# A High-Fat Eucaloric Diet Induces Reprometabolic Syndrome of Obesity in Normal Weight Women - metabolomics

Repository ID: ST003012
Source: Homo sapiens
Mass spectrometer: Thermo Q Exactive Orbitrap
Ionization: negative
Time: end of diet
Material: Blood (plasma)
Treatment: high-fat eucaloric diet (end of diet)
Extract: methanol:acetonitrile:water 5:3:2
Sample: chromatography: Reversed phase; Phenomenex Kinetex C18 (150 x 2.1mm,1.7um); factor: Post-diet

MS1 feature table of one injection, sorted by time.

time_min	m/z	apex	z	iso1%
2.65	804.576	8.2e4	-	-
2.65	465.359	8.0e4	-	-
2.66	594.376	6.7e4	-	-
2.66	835.532	6.3e4	-	-
2.66	661.490	3.4e5	1	56
2.66	349.205	2.5e5	-	-
2.66	135.894	2.2e5	-	-
2.66	335.221	1.8e5	-	-
2.66	161.913	1.4e5	-	-
2.66	347.263	6.7e4	-	-
2.67	160.934	2.0e5	-	-
2.67	521.390	1.3e5	-	-
2.67	389.331	1.1e5	-	-
2.67	688.582	1.0e5	-	-
2.67	669.299	8.3e4	-	-
2.67	671.351	7.4e4	-	-
2.67	405.304	6.6e4	-	-
2.67	93.824	6.0e4	-	-
2.67	97.328	5.8e4	-	-
2.67	254.116	2.9e5	-	-
2.67	241.121	2.6e5	-	-
2.67	239.060	2.3e5	-	-
2.67	215.093	1.5e5	-	-
2.67	147.074	1.3e5	-	-
2.67	148.087	1.3e5	-	-
2.67	269.116	1.3e5	-	-
2.67	236.094	1.1e5	-	-
2.67	319.143	1.0e5	-	-
2.67	228.108	9.5e4	-	-
2.67	313.079	8.3e4	-	-
2.67	112.039	8.1e4	-	-
2.67	209.083	8.0e4	-	-
2.68	137.082	1.3e5	-	-
2.69	164.057	1.0e5	-	-
2.69	192.088	1.1e5	-	-
2.69	267.101	7.7e4	-	-
2.70	171.102	8.1e4	-	-
2.70	256.132	1.3e5	-	-
2.70	208.062	1.2e5	-	-
2.70	238.110	1.2e5	-	-
2.70	213.097	1.2e5	-	-
2.70	281.127	1.1e5	-	-
2.70	240.089	1.1e5	-	-
2.70	263.105	1.1e5	-	-
2.70	245.116	1.0e5	-	-
2.70	227.069	1.0e5	-	-
2.70	276.100	1.0e5	-	-
2.70	124.058	1.0e5	-	-
2.70	214.085	9.9e4	-	-
2.70	185.046	9.8e4	-	-
2.70	290.116	9.6e4	-	-
2.70	258.099	9.4e4	-	-
2.70	205.109	9.2e4	-	-
2.70	253.096	7.3e4	-	-
2.71	240.100	3.1e5	-	-
2.71	197.083	2.6e5	-	-
2.71	158.975	2.5e5	-	-
2.71	278.116	2.2e5	-	-
2.71	172.051	1.4e5	-	-
2.71	536.381	1.4e5	-	-
2.71	838.539	1.3e5	-	-
2.71	185.057	1.2e5	-	-
2.71	509.362	1.2e5	-	-
2.71	332.138	1.2e5	-	-
2.71	307.143	1.1e5	-	-
2.71	177.041	1.1e5	-	-
2.71	212.069	9.9e4	-	-
2.71	141.066	9.4e4	-	-
2.71	296.127	8.8e4	-	-
2.71	143.107	8.2e4	-	-
2.71	220.084	8.0e4	-	-
2.71	265.096	7.8e4	-	-
2.71	581.456	4.2e5	1	35
2.71	753.626	2.6e5	-	-
2.71	392.283	2.2e5	-	-
2.71	419.151	2.1e5	-	-
2.71	429.213	1.9e5	-	-
2.71	315.210	1.4e5	-	-
2.71	669.299	1.2e5	-	-
2.71	337.192	9.9e4	-	-
2.71	752.552	9.1e4	-	-
2.72	389.288	9.6e4	-	-
2.72	82.947	6.3e4	-	-
2.72	115.014	3.6e5	-	-
2.72	446.336	2.1e5	-	-
2.72	230.068	9.9e4	-	-
2.72	268.096	8.9e4	-	-
2.73	215.009	9.1e4	-	-
2.73	367.263	4.0e5	-	-
2.73	217.854	1.2e5	-	-
2.73	117.931	8.6e4	-	-
2.74	389.283	1.7e5	-	-
2.74	557.458	1.4e5	-	-
2.74	804.576	1.3e5	-	-
2.74	136.014	8.3e4	-	-
2.74	256.846	8.2e4	-	-
2.74	184.915	8.1e4	-	-
2.74	118.003	7.7e4	-	-
2.74	100.003	7.1e4	-	-
2.75	84.725	1.1e5	-	-
